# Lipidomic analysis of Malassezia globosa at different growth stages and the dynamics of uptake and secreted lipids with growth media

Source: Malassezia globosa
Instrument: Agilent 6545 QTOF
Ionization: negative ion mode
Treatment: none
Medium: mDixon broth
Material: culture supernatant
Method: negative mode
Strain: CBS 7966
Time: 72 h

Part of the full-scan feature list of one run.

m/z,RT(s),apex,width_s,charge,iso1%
155.874,225,1.3e3,7,-,-
565.304,225,1.3e3,2,-,-
400.270,225,1.8e3,5,1,34
397.234,225,1.3e3,4,1,42
268.266,225,1.2e3,3,-,-
647.501,225,1.1e3,3,-,-
104.997,225,9.6e2,2,-,-
470.273,226,1.1e3,4,-,-
399.274,226,1.1e3,4,-,-
338.252,226,1.8e3,3,-,-
130.996,227,1.7e3,7,-,-
146.965,228,1.2e3,4,-,-
176.020,230,1.1e3,3,-,-
113.003,231,1.1e3,6,-,-
246.027,231,9.7e2,5,-,-
232.012,231,9.9e2,3,-,-
171.832,232,1.5e3,6,-,-
295.229,233,2.4e3,5,1,28
133.009,233,2.4e3,2,-,-
157.017,236,1.3e3,3,-,-
221.023,236,1.3e3,3,-,-
104.997,236,1.0e3,3,-,-
264.966,236,9.3e2,4,-,-
103.002,236,9.6e2,3,-,-
182.989,238,1.1e3,2,-,-
879.610,239,1.5e3,3,1,68
284.269,241,1.1e3,7,-,-
174.828,243,1.5e3,13,-,-
1053.868,243,9.4e2,8,-,-
163.908,243,9.3e2,6,-,-
473.285,244,1.8e3,5,-,-
246.027,244,1.1e3,5,-,-
132.013,245,1.6e3,3,-,-
122.035,245,1.0e3,2,-,-
387.238,246,1.8e3,3,1,31
113.003,246,9.5e2,20,-,-
297.226,246,1.7e3,6,-,-
429.247,246,1.0e3,2,-,-
182.988,246,9.6e2,5,-,-
384.243,246,1.6e3,5,-,-
343.231,247,1.6e3,4,-,-
386.242,247,1.4e3,5,-,-
225.223,247,9.5e2,3,-,-
385.240,247,2.0e3,5,-,-
147.008,247,9.3e2,3,-,-
225.795,248,1.0e3,2,-,-
233.010,248,9.9e2,9,-,-
221.024,249,1.1e3,6,-,-
219.029,251,1.2e3,28,-,-
221.800,251,1.1e3,3,-,-
186.007,251,1.0e3,3,-,-
191.016,251,9.6e2,6,-,-
138.860,251,9.8e2,13,-,-
103.001,251,9.8e2,3,-,-
264.966,254,9.7e2,10,-,-
382.279,254,1.3e3,4,1,33
255.234,254,1.1e3,6,-,-
401.268,255,1.7e3,3,1,29
374.248,255,1.4e3,2,1,36
197.807,255,1.1e3,3,-,-
677.549,255,1.4e3,2,-,-
406.259,255,1.3e3,4,-,-
452.282,255,1.1e3,5,-,-
139.007,255,9.6e2,3,-,-
423.249,255,9.3e2,4,-,-
426.285,255,1.7e3,3,1,26
176.019,255,1.3e3,3,-,-
678.553,255,1.2e3,2,-,-
293.179,255,1.1e3,6,-,-
247.025,255,1.1e3,27,-,-
157.016,256,2.3e3,2,-,-
499.113,256,1.6e3,3,1,38
105.017,256,1.3e3,8,-,-
699.533,256,9.3e2,3,-,-
220.028,257,1.4e3,1,-,-
232.013,258,1.2e3,3,-,-
359.282,259,1.1e3,5,-,-
157.872,259,1.2e3,1,-,-
201.023,260,1.3e3,6,-,-
179.014,260,1.1e3,2,-,-
176.021,261,1.2e3,6,-,-
146.966,262,1.1e3,2,-,-
403.308,263,1.3e3,5,1,36
165.906,263,9.8e2,4,-,-
107.026,264,1.2e3,2,-,-
179.015,265,9.8e2,4,-,-
221.024,267,1.3e3,3,-,-
104.997,268,9.5e2,1,-,-
219.029,270,1.3e3,22,-,-
174.024,270,1.2e3,2,-,-
109.041,270,1.4e3,2,-,-
246.027,271,1.0e3,3,-,-
176.020,272,1.4e3,6,-,-
201.022,275,1.6e3,5,-,-
105.017,280,1.1e3,6,-,-
106.041,280,1.2e3,4,-,-
179.014,281,9.7e2,3,-,-
221.800,281,1.1e3,13,-,-
157.871,285,9.5e2,11,-,-
176.020,286,1.0e3,8,-,-
